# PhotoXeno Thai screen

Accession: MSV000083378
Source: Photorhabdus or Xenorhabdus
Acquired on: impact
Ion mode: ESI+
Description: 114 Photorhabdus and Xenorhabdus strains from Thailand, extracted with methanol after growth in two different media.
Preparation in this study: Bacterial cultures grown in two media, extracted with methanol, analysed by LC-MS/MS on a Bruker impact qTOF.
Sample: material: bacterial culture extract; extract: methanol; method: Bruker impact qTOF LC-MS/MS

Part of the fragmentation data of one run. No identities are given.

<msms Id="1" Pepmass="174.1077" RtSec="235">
<mz>95.0592 101.0009 103.0515 104.0490 116.0544 117.0562 118.0656 122.0559 128.0484 128.1059 129.0690 129.1085 130.0645 131.0626 132.0443 132.0632 132.1006 133.0874 133.1073 143.0559 143.0710 144.0451 144.0823 146.0607 148.1082 155.0564 161.0482 172.0387</mz>
<intensity>16 16 18 25 16 27 28 10 35 100 25 23 83 13 45 13 78 11 19 11 14 12 12 11 10 16 13 17</intensity>
</msms>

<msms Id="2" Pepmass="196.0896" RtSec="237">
<mz>98.0594 100.0748 103.0511 105.0681 107.0480 108.0785 115.0539 117.0555 123.0906 124.1115 127.0538 128.0616 129.0691 130.0711 135.0439 136.1110 140.0495 141.0556 146.0591 150.0921 154.0650 155.0702 156.0793 164.1074 169.1359 181.0764 182.0838 183.0866</mz>
<intensity>10 4 2 2 3 4 7 9 2 3 7 41 60 7 7 4 4 7 3 3 51 24 23 13 3 46 100 13</intensity>
</msms>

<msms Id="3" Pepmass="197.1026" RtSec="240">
<mz>98.0585 103.0537 117.0561 124.1114 127.0523 128.0615 129.0688 130.0709 140.0490 141.0566 145.0625 154.0644 155.0717 156.0799 181.0760 182.0835 183.0863 195.0921</mz>
<intensity>3 2 6 3 6 31 56 7 3 4 2 45 21 16 45 100 12 5</intensity>
</msms>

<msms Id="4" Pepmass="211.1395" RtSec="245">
<mz>96.0426 97.0636 98.0590 99.0622 99.0907 103.0525 110.0591 110.0962 112.0256 113.0697 114.0904 115.0927 120.0798 125.0697 126.0426 126.0772 127.0849 137.0704 138.1271 139.1299 153.0652 154.0732 155.0775 155.1540 166.1236 183.1494 184.1524 194.1181</mz>
<intensity>4 4 73 6 2 4 5 2 8 5 32 2 11 5 4 4 8 9 47 4 19 100 8 25 3 32 4 5</intensity>
</msms>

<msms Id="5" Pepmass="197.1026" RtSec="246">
<mz>103.0526 107.0583 115.0523 117.0569 120.0795 121.0754 122.0831 123.0900 127.0540 128.0611 129.0689 130.0688 140.0494 141.0573 149.1066 154.0647 155.0710 156.0801 157.0832 181.0761 182.0836 183.0873 195.0919</mz>
<intensity>4 2 5 4 4 3 4 6 4 37 62 4 3 4 13 46 23 17 2 41 100 15 4</intensity>
</msms>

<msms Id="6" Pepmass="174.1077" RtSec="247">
<mz>95.0589 98.0415 104.0480 106.0634 110.0584 114.0389 115.0528 116.0481 117.0566 118.0625 119.0652 121.0742 127.0493 128.0586 128.1089 129.0693 130.0653 132.0420 132.1009 133.1023 134.9573 140.0492 144.0674 146.0592 155.0621 157.0758 163.0661 170.0834</mz>
<intensity>12 5 9 10 5 7 21 21 26 17 7 9 11 20 7 7 19 17 100 13 7 15 6 18 8 10 6 7</intensity>
</msms>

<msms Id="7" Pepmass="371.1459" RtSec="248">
<mz>98.0960 110.0704 116.0699 120.0792 128.1062 129.1021 130.0852 136.0612 137.0636 148.0623 149.0643 156.0776 162.0773 173.1266 186.0775 188.0924 195.1124 196.0940 197.0971 197.1299 204.0885 204.1225 205.1269 206.1031 213.1239 250.0422 353.1417 371.1508</mz>
<intensity>5 10 17 4 5 6 6 25 8 8 7 4 26 6 26 10 5 100 13 7 9 5 7 6 5 4 7 5</intensity>
</msms>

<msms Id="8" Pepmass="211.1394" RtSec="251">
<mz>96.0430 97.0640 98.0588 99.0621 109.0867 110.0591 112.0254 113.0697 114.0902 115.0932 125.0702 126.0418 126.0775 127.0858 137.0701 138.1270 139.1299 153.0652 154.0730 155.0779 155.1537 166.1231 183.1490 184.1520 194.1170</mz>
<intensity>2 3 73 4 2 5 5 4 33 3 5 4 5 7 7 48 5 19 100 9 20 2 39 5 5</intensity>
</msms>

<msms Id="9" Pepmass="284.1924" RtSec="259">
<mz>95.0578 98.0594 110.0701 112.0734 113.0334 113.1071 114.0905 116.0692 120.0797 126.0895 129.1030 130.0659 138.1266 141.1012 149.0695 154.0725 156.0780 160.0774 166.1210 177.0654 183.1499 191.0861 192.0929 197.1652 211.1443 220.0888 225.1589 242.1869</mz>
<intensity>4 9 11 4 3 4 17 5 10 4 4 5 5 13 6 3 4 3 4 3 9 4 11 5 100 11 20 10</intensity>
</msms>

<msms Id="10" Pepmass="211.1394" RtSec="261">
<mz>95.0714 96.0793 98.0588 99.0621 110.0593 112.0259 114.0903 115.0936 125.0701 126.0789 127.0856 137.0700 138.1270 139.1302 153.0652 154.0731 155.0764 155.1537 166.1228 167.1547 183.1492 184.1523 194.1179 209.1287</mz>
<intensity>3 5 88 6 9 4 100 6 3 2 12 3 59 6 9 39 3 8 9 4 30 4 7 3</intensity>
</msms>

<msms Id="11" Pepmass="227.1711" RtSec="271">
<mz>110.0697 114.0902 115.0532 117.0560 128.0481 130.0646 132.1007 140.0493 141.0549 142.0648 143.0709 155.0598 156.0662 167.0610 168.0687 169.0760 170.0804 171.0902 179.0615 181.0751 182.0843 183.0887 194.0692 195.0894 196.0867 197.0906 224.1184 225.1226</mz>
<intensity>4 11 13 12 5 9 4 6 4 23 6 18 5 5 18 73 12 4 5 12 10 6 5 4 65 12 100 20</intensity>
</msms>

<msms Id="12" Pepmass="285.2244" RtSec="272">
<mz>100.1107 114.0904 115.0936 120.0797 131.1286 142.0858 143.0890 158.0600 162.0915 166.0866 185.1647 188.1759 199.1807 213.1692 227.1756 230.1977 231.2000 243.1486</mz>
<intensity>2 100 7 9 4 38 4 2 3 5 6 3 8 11 10 27 3 3</intensity>
</msms>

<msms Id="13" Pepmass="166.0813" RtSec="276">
<mz>95.0474 103.0533 104.0578 105.0442 106.0484 106.0645 107.0481 107.0733 108.0771 112.1093 115.0520 116.0509 118.0649 120.0796 121.0780 130.0673 134.9218 151.0854 160.0865</mz>
<intensity>6 48 2 5 5 19 3 2 3 2 8 5 3 100 7 2 3 2 2</intensity>
</msms>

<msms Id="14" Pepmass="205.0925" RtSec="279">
<mz>103.0529 105.0685 115.0534 116.0573 117.0568 118.0643 119.0679 120.0800 128.0492 129.0524 129.0695 130.0647 132.0436 132.0796 133.0847 134.0823 135.0896 142.0644 143.0714 144.0448 144.0797 146.0593 147.0641 155.0598 159.0916 160.0736 170.0605 188.0696</mz>
<intensity>19 11 46 12 23 100 11 59 7 4 4 46 6 24 4 4 5 19 32 5 36 55 7 9 8 5 11 13</intensity>
</msms>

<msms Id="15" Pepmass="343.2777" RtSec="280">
<mz>114.0902 116.0698 118.0645 130.0644 132.0801 142.0649 142.0854 143.0718 144.0800 146.0594 159.0919 170.0600 184.0755 188.0707 205.0972 343.2818</mz>
<intensity>8 11 10 6 10 4 4 2 12 48 25 5 2 100 7 5</intensity>
</msms>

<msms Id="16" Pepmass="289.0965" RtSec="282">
<mz>100.0202 100.1107 110.0704 114.0907 115.0927 117.0703 128.1064 142.0859 143.0715 143.0891 144.0804 145.0838 146.0263 185.1636 188.1748 209.1068 213.1701 230.1975 289.1002</mz>
<intensity>7 16 2 55 5 2 4 10 2 2 100 10 4 2 2 2 3 6 7</intensity>
</msms>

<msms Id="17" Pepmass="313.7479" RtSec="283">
<mz>100.0744 114.0903 115.0936 142.0856 143.0890 150.1291 171.1493 185.1648 186.1683 188.1757 189.1788 196.1333 213.1597 214.1628 220.1678 227.1755 301.2598 305.2389 313.7521</mz>
<intensity>2 100 6 94 7 5 6 21 2 27 3 9 45 5 7 6 11 2 12</intensity>
</msms>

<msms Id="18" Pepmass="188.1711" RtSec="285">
<mz>103.0542 106.0644 108.0795 115.0529 116.0482 117.0681 118.0637 118.9655 119.0683 126.9662 127.0541 128.0488 130.0672 131.0480 132.0524 132.0815 137.1065 140.0472 143.0724 144.0800 145.0805 146.0581 147.0553 149.1075 150.0916 155.0595 163.0865 164.1073</mz>
<intensity>12 4 5 24 8 26 28 8 9 5 8 14 5 11 8 7 6 5 36 100 9 12 7 5 5 8 29 10</intensity>
</msms>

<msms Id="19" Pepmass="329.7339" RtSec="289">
<mz>100.0744 114.0904 115.0937 116.0694 131.1282 142.0857 143.0890 169.1336 171.1492 172.1523 185.1648 188.1757 196.1337 199.1444 199.1804 213.1620 217.1366 227.1756 230.1976 236.1539 240.1812 245.1319 246.1346 301.2600 312.2289 313.2321 326.2459 329.7381</mz>
<intensity>3 100 5 5 6 78 5 2 35 4 32 12 5 11 8 30 8 10 26 3 2 16 2 3 14 3 28 4</intensity>
</msms>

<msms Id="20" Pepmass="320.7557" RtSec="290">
<mz>114.0903 115.0935 142.0856 143.0890 157.1373 171.1492 185.1650 188.1757 189.1789 196.1331 199.1805 213.1600 227.1754 228.1786 301.2597 320.7599</mz>
<intensity>100 6 89 7 5 5 2 24 2 8 15 2 40 5 10 9</intensity>
</msms>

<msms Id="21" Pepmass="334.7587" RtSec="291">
<mz>100.0744 114.0903 115.0935 131.1283 142.0856 143.0887 185.1647 186.1680 188.1757 196.1336 199.1804 213.1607 214.1641 227.1756 230.1974 231.2005 326.2453 327.2486 334.7626</mz>
<intensity>4 100 6 5 79 6 36 4 3 2 3 41 5 5 18 2 37 7 12</intensity>
</msms>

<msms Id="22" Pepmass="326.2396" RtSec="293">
<mz>97.0748 98.0585 114.0903 115.0934 116.0694 116.0955 120.0797 130.0645 131.1279 142.0858 143.0890 144.0888 146.0590 154.0733 157.1371 171.1494 185.1653 188.0700 188.1762 196.1333 199.1445 199.1803 213.1669 217.1357 227.1767 228.1780 230.1981 245.1296</mz>
<intensity>2 4 100 24 17 6 9 2 2 27 11 6 2 2 4 9 13 2 3 2 3 3 5 4 5 4 5 7</intensity>
</msms>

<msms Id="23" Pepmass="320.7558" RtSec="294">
<mz>114.0903 115.0936 142.0856 143.0889 157.1373 171.1492 185.1649 188.1757 189.1788 196.1332 199.1805 227.1754 228.1787 255.1706 301.2599 320.7599</mz>
<intensity>100 7 87 7 6 6 2 26 3 8 14 49 6 2 11 9</intensity>
</msms>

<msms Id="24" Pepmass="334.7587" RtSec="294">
<mz>100.0744 114.0903 115.0937 131.1284 142.0856 143.0891 185.1648 186.1683 188.1756 196.1338 199.1807 213.1608 214.1640 227.1757 230.1975 231.2004 240.1822 326.2452 327.2484 329.2659 334.7628</mz>
<intensity>5 100 6 5 84 6 42 4 3 2 3 47 5 6 20 2 2 45 8 3 15</intensity>
</msms>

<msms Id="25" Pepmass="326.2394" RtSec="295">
<mz>114.0904 115.0937 116.0698 116.0962 118.0643 120.0801 126.0549 130.0645 132.0801 133.0633 142.0857 143.0888 144.0870 146.0592 157.1363 158.1403 159.0919 171.1502 185.1646 188.0708 188.1756 197.1369 199.1804 200.1853 213.1611 227.1761 228.1792 229.1806</mz>
<intensity>100 37 28 8 6 5 6 6 6 3 27 16 8 16 8 3 7 5 12 23 5 4 6 3 3 5 6 4</intensity>
</msms>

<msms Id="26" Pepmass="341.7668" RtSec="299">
<mz>114.0903 115.0937 131.1284 142.0856 143.0890 185.1648 188.1758 199.1805 200.1837 213.1689 227.1754 228.1788 230.1975 326.2549 340.2594 341.7707</mz>
<intensity>100 6 5 76 6 5 3 29 4 11 32 4 15 10 31 11</intensity>
</msms>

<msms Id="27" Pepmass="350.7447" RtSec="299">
<mz>104.0516 114.0904 115.0940 131.1289 142.0858 143.0886 158.0995 169.1337 185.1646 196.1340 213.1686 217.1369 218.1404 227.1753 230.1976 245.1320 246.1353 326.2552 343.2816 344.2844 350.7487</mz>
<intensity>5 75 6 4 63 5 5 10 6 3 9 40 4 3 13 38 6 8 100 19 19</intensity>
</msms>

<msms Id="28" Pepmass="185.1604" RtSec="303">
<mz>95.0706 96.9422 97.0656 102.0435 103.0141 103.0522 105.0417 106.0624 109.0857 112.1044 115.0528 116.0626 117.0569 117.0679 117.9336 118.0639 127.0596 129.0533 132.0424 132.0871 140.0552 143.0716 144.0432 144.0795 145.0636 153.0710 155.0579 172.0991</mz>
<intensity>7 7 7 9 7 14 11 9 7 6 43 7 9 10 6 7 9 10 7 7 7 21 7 100 8 6 9 6</intensity>
</msms>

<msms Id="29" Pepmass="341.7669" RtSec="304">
<mz>114.0903 115.0936 131.1283 142.0855 143.0889 185.1647 188.1756 196.1335 199.1804 200.1835 213.1687 227.1753 228.1786 230.1974 326.2547 340.2593 341.7707</mz>
<intensity>100 6 5 75 6 6 3 2 25 3 11 39 5 16 10 37 11</intensity>
</msms>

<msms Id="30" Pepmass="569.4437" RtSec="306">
<mz>112.0862 114.0899 116.0694 120.0800 128.1074 129.1017 142.0859 143.0892 175.1215 183.1511 199.1815 213.1233 215.1403 227.1752 228.1779 230.1961 257.1994 274.1037 328.2234 340.2587 341.7708 342.2711 343.2815 456.3684 533.9117 546.9163 547.4705 569.4493</mz>
<intensity>5 56 34 9 7 13 90 6 5 8 13 22 5 53 5 5 5 8 7 43 41 17 41 16 6 9 5 100</intensity>
</msms>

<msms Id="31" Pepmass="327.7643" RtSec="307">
<mz>100.1108 101.1141 114.0903 115.0932 128.1062 129.1097 142.0855 143.0889 156.1015 157.1044 157.1373 164.1452 171.1489 188.1756 189.1784 196.1329 199.1804 200.1840 202.1909 210.1486 213.1962 227.1752 228.1782 234.1835 241.1909 301.2598 315.2755 327.7674</mz>
<intensity>93 6 100 7 39 3 93 7 29 4 5 3 7 30 3 5 19 3 9 10 3 51 5 7 13 6 9 19</intensity>
</msms>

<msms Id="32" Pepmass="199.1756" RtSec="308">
<mz>95.0834 98.0586 100.0746 101.0419 103.0517 105.0434 107.0488 108.0445 108.0789 112.0250 116.0458 120.0107 124.1103 124.9629 128.0605 129.0802 130.0639 131.0503 132.0808 154.0736 160.0754 160.0986 161.0729 169.1327 171.0927 183.0554 186.0762 197.1285</mz>
<intensity>35 63 45 28 33 31 100 28 28 47 39 28 46 37 29 38 32 41 40 89 32 30 28 74 32 40 52 40</intensity>
</msms>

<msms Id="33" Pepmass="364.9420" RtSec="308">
<mz>100.1105 114.0899 120.0794 128.1056 129.1012 142.0858 185.1643 188.0700 188.1755 199.1806 205.0979 213.1597 222.1227 223.1273 227.1757 250.1188 284.2080 326.2429 327.7679 328.2692 328.7702 340.2596 354.2723 358.9450 359.2749 360.9424 363.2870 364.9469</mz>
<intensity>11 16 6 6 8 25 7 6 18 8 14 9 24 6 18 15 6 16 100 38 7 16 11 9 6 9 20 56</intensity>
</msms>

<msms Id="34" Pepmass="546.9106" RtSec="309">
<mz>116.0696 142.0856 199.1788 213.1230 227.1757 231.1689 245.1854 257.1981 327.7686 340.2591 341.2645 341.7707 342.2726 342.7735 343.2813 385.2917 439.2548 453.3469 456.3650 457.3688 459.1351 467.3585 533.9041 539.9076 540.4084 544.2974 545.3263 546.9149</mz>
<intensity>26 5 9 23 9 8 4 5 12 26 4 100 38 7 23 4 4 3 8 3 4 5 5 13 7 4 5 23</intensity>
</msms>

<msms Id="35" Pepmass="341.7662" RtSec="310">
<mz>100.1107 114.0903 115.0936 131.1284 142.0856 143.0890 185.1648 188.1758 196.1337 199.1804 200.1837 213.1682 227.1753 228.1787 230.1974 255.1705 326.2544 340.2593 341.7705</mz>
<intensity>4 100 6 5 78 6 7 3 2 26 3 11 41 5 16 2 10 41 14</intensity>
</msms>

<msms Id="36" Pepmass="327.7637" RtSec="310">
<mz>100.1108 101.1141 114.0903 115.0933 128.1062 129.1094 142.0854 143.0887 156.1015 157.1055 157.1377 171.1491 185.1648 188.1757 189.1786 196.1332 199.1804 202.1912 210.1487 213.1953 227.1753 228.1784 234.1830 241.1911 279.0806 301.2596 315.2750 327.7675</mz>
<intensity>79 5 100 5 43 3 89 7 30 3 6 7 3 30 3 5 20 10 10 3 52 6 7 14 2 5 10 19</intensity>
</msms>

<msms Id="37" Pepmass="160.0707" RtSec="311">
<mz>117.0562 118.0639 119.0673</mz>
<intensity>21 100 10</intensity>
</msms>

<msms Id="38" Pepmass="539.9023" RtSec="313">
<mz>116.0693 129.1016 201.1215 213.1238 214.1265 227.1755 229.1554 231.1693 244.0953 257.2010 293.1611 296.2571 327.7691 328.2696 340.2588 341.2633 341.7707 342.2719 360.2737 364.9454 378.2855 409.2908 453.3434 459.1263 523.3234 530.9001 534.2945 539.9075</mz>
<intensity>31 10 5 44 11 6 5 9 5 5 8 5 8 5 14 5 29 20 5 13 5 12 7 13 4 7 5 100</intensity>
</msms>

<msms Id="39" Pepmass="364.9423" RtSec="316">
<mz>95.0841 100.1111 114.0902 129.1016 142.0856 185.1400 185.1643 188.1754 199.1800 213.1599 227.1753 257.1980 274.2131 284.2080 294.8916 295.2269 326.2437 327.7678 328.2697 340.2595 341.2622 353.2675 358.9432 359.2766 360.9444 361.2793 363.2868 364.9465</mz>
<intensity>4 3 17 13 40 8 6 5 10 9 23 7 3 10 6 3 10 18 5 31 5 3 22 17 6 4 6 100</intensity>
</msms>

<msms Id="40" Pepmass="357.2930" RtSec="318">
<mz>95.0844 100.1108 104.0523 114.0904 115.0922 116.0694 118.0672 120.0795 129.1015 131.1285 142.0858 143.0890 158.1002 169.1330 185.1651 213.1696 217.1372 230.1979 233.1646 244.2136 245.1316 257.1973 261.1596 326.2548 343.2816 344.2858 357.2976</mz>
<intensity>3 12 2 100 7 4 5 9 15 2 45 3 2 2 3 5 5 5 5 3 4 3 11 3 19 4 8</intensity>
</msms>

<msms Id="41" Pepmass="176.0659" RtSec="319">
<mz>95.0492 103.0528 105.0439 117.0568 128.0471 128.0601 130.0643 131.0679</mz>
<intensity>3 21 2 4 3 2 100 11</intensity>
</msms>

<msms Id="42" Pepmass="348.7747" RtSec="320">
<mz>100.1108 101.1141 114.0903 115.0936 128.1061 131.1283 142.0856 143.0891 156.1015 185.1649 199.1805 200.1836 213.1696 213.1958 227.1759 228.1793 230.1975 241.1912 244.2132 326.2551 340.2609 341.2640 343.2815 344.2845 348.7787</mz>
<intensity>100 6 63 4 19 4 50 4 12 2 21 3 5 3 27 3 8 6 4 3 19 4 43 8 13</intensity>
</msms>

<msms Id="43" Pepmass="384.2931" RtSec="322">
<mz>100.1110 114.0904 128.1058 129.1013 142.0857 156.1018 185.1651 199.1804 213.1610 227.1759 228.1787 230.1981 241.1921 244.2134 326.2440 327.2493 329.2670 340.2597 341.2635 343.2816 344.2841 348.7787 349.2802 349.7810 354.2749 357.2973 358.3004 384.2969</mz>
<intensity>24 27 6 3 29 6 12 19 15 27 4 7 3 3 16 2 7 25 5 26 5 100 39 6 9 53 8 7</intensity>
</msms>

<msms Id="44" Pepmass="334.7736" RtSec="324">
<mz>100.0742 100.1108 101.1143 114.0904 115.0927 128.1064 129.1040 142.0860 143.0888 156.1015 157.1040 157.1367 171.1506 185.1648 188.1763 199.1805 202.1916 203.1953 210.1482 213.1599 213.1967 227.1756 228.1797 234.1828 241.1916 315.2764 329.2906 334.7760</mz>
<intensity>3 100 8 55 5 41 4 48 4 31 2 3 2 6 5 13 19 2 9 3 4 25 3 6 18 5 5 14</intensity>
</msms>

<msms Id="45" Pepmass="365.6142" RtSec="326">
<mz>95.0845 97.0998 101.1062 114.0905 121.1004 129.1015 130.1046 142.0859 188.1758 199.1804 213.1602 227.1751 257.1972 276.7096 280.2640 289.2161 294.8926 295.2264 298.2745 321.2449 326.2443 340.2596 353.9399 354.2735 359.9480 360.2816</mz>
<intensity>8 12 5 10 5 89 5 19 15 6 5 15 28 5 8 12 39 18 13 5 11 19 27 20 100 39</intensity>
</msms>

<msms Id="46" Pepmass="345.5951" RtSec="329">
<mz>100.1108 101.1141 114.0905 115.0937 128.1062 129.1019 131.1284 142.0854 143.0887 156.1017 185.1649 199.1804 200.1840 213.1657 213.1955 227.1757 228.1795 230.1974 236.1962 241.1914 244.2130 255.1704 326.2486 340.2600 341.2629 341.7707 342.2700 343.2812</mz>
<intensity>81 5 58 3 15 3 5 71 6 14 9 58 7 5 3 74 10 11 4 7 16 3 4 100 21 4 6 74</intensity>
</msms>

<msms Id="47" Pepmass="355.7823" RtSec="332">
<mz>100.1107 101.1138 114.0906 128.1061 129.1036 142.0857 156.1014 199.1804 213.1708 213.1954 227.1758 230.1971 241.1908 244.2132 340.2645 343.2815 354.2754 355.7863</mz>
<intensity>100 6 16 30 4 11 20 10 3 4 10 5 6 2 3 4 10 8</intensity>
</msms>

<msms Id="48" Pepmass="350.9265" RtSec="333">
<mz>100.1107 101.1142 114.0904 128.1061 129.1020 131.1283 142.0855 156.1013 199.1806 200.1834 213.1698 213.1961 227.1760 228.1782 230.1971 241.1912 244.2134 340.2607 341.2628 343.2813 344.2844 344.9273 348.7789 349.2797 350.9306</mz>
<intensity>100 3 18 19 3 3 23 21 28 2 4 5 30 3 6 10 6 25 4 17 3 2 23 11 10</intensity>
</msms>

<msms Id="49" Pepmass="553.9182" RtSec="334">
<mz>107.0478 116.0699 128.1061 129.1012 131.1171 134.0262 148.0749 150.0904 156.1020 160.0428 177.0690 213.1240 261.1595 266.0844 267.0882 269.1855 283.1111 284.1140 290.1533 385.2923 396.1951 445.2474 546.9152 547.4170 547.9186 551.2896 552.2922 553.9240</mz>
<intensity>8 7 5 10 9 6 26 17 5 31 5 8 6 61 11 14 66 14 5 5 18 10 18 10 6 100 38 96</intensity>
</msms>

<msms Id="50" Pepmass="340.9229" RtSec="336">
<mz>95.0844 100.1108 101.1065 110.0702 114.0903 115.0921 128.1069 129.1012 142.0855 143.0883 156.1015 185.1644 190.1216 199.1806 213.1688 227.1751 230.1973 257.1970 326.2535</mz>
<intensity>4 11 2 3 100 8 5 11 30 3 3 2 3 5 3 5 3 2 2</intensity>
</msms>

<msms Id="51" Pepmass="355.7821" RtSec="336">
<mz>100.1108 101.1140 114.0904 128.1062 131.1285 142.0856 156.1016 199.1805 213.1961 227.1766 241.1910 244.2133 340.2611 343.2813 354.2755 355.7863</mz>
<intensity>100 6 28 22 2 23 16 13 4 16 8 8 9 6 15 13</intensity>
</msms>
